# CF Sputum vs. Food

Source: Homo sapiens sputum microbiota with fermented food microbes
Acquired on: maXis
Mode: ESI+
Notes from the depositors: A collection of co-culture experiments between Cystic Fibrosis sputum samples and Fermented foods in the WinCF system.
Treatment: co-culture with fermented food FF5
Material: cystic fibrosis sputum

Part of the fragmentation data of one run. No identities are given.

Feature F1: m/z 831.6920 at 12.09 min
184.073 [100.0], 264.269 [19.1], 831.687 [14.2], 648.621 [11.0], 690.650 [10.8], 265.257 [10.2], 93.100 [8.8], 631.620 [8.5], 269.230 [7.8], 98.987 [7.7],
107.080 [7.5], 186.080 [7.1], 619.614 [7.1], 222.057 [7.0], 228.198 [7.0], 185.081 [6.9], 443.139 [6.8], 100.119 [6.6], 629.208 [6.6], 285.906 [6.4],
197.109 [6.3], 252.262 [6.3]

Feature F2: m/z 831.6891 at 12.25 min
184.072 [100.0], 86.100 [17.9], 828.577 [16.3], 810.703 [15.2], 829.697 [14.4], 265.278 [11.1], 630.622 [10.7], 600.508 [10.3], 505.323 [9.9], 690.710 [9.7],
179.980 [9.5], 223.983 [9.5], 264.270 [9.5], 422.242 [9.5], 824.342 [9.4], 167.078 [9.2], 283.284 [9.2], 361.279 [9.2], 648.643 [9.0], 430.303 [8.7],
827.701 [8.7], 831.700 [8.7]

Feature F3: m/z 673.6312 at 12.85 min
673.636 [100.0], 292.301 [99.1], 670.636 [69.6], 292.336 [67.0], 101.074 [59.8], 293.244 [59.8], 264.271 [55.4], 282.269 [55.4], 192.121 [54.5], 349.230 [54.5],
524.526 [50.0], 283.178 [49.1], 311.291 [49.1], 468.426 [49.1], 475.444 [49.1], 155.174 [48.2], 502.491 [48.2], 388.328 [47.3], 576.506 [47.3], 499.231 [46.4],
233.229 [45.5], 439.374 [45.5]

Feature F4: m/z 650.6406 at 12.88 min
264.267 [100.0], 265.269 [26.5], 282.278 [23.4], 632.629 [10.1], 292.299 [9.3], 252.266 [8.4], 262.257 [7.0], 283.280 [5.2], 253.276 [4.4], 368.383 [4.2],
284.299 [4.1], 293.305 [3.9], 266.274 [3.7], 125.094 [3.6], 310.316 [3.1], 118.090 [3.0], 648.622 [3.0], 135.117 [2.9], 309.172 [2.8], 109.103 [2.7],
264.333 [2.7], 141.108 [2.6]

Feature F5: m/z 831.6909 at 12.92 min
184.072 [100.0], 207.038 [14.5], 829.668 [14.3], 125.003 [13.6], 652.608 [12.6], 827.730 [10.7], 146.055 [10.5], 186.074 [10.5], 185.079 [9.8], 243.189 [9.5],
689.634 [8.8], 309.295 [8.7], 691.666 [8.7], 176.110 [8.5], 227.202 [8.2], 767.635 [8.0], 212.094 [7.8], 387.223 [7.7], 828.571 [7.7], 452.367 [7.0],
650.633 [6.7], 264.240 [6.5]

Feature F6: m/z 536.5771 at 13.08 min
536.582 [100.0], 282.317 [21.1], 282.278 [16.6], 534.603 [14.0], 286.308 [13.7], 381.809 [12.0], 284.295 [11.5], 189.135 [11.2], 189.168 [11.0], 491.348 [9.9],
274.185 [9.4], 478.535 [9.4], 100.111 [8.8], 221.167 [8.8], 425.235 [8.8], 165.126 [8.4], 168.116 [8.4], 361.263 [8.4], 99.042 [8.2], 284.324 [8.2],
489.313 [8.2], 318.790 [8.1]

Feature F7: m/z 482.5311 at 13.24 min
482.531 [100.0], 254.288 [31.0], 464.520 [19.5], 135.008 [14.6], 272.995 [14.6], 122.023 [13.3], 165.912 [12.7], 105.001 [12.1], 287.307 [12.1], 341.303 [11.6],
86.067 [11.2], 286.341 [11.2], 479.257 [11.2], 199.004 [10.8], 226.251 [10.6], 230.252 [10.6], 268.309 [10.2], 231.039 [10.0], 407.844 [10.0], 480.559 [10.0],
282.315 [9.8], 339.305 [9.8]
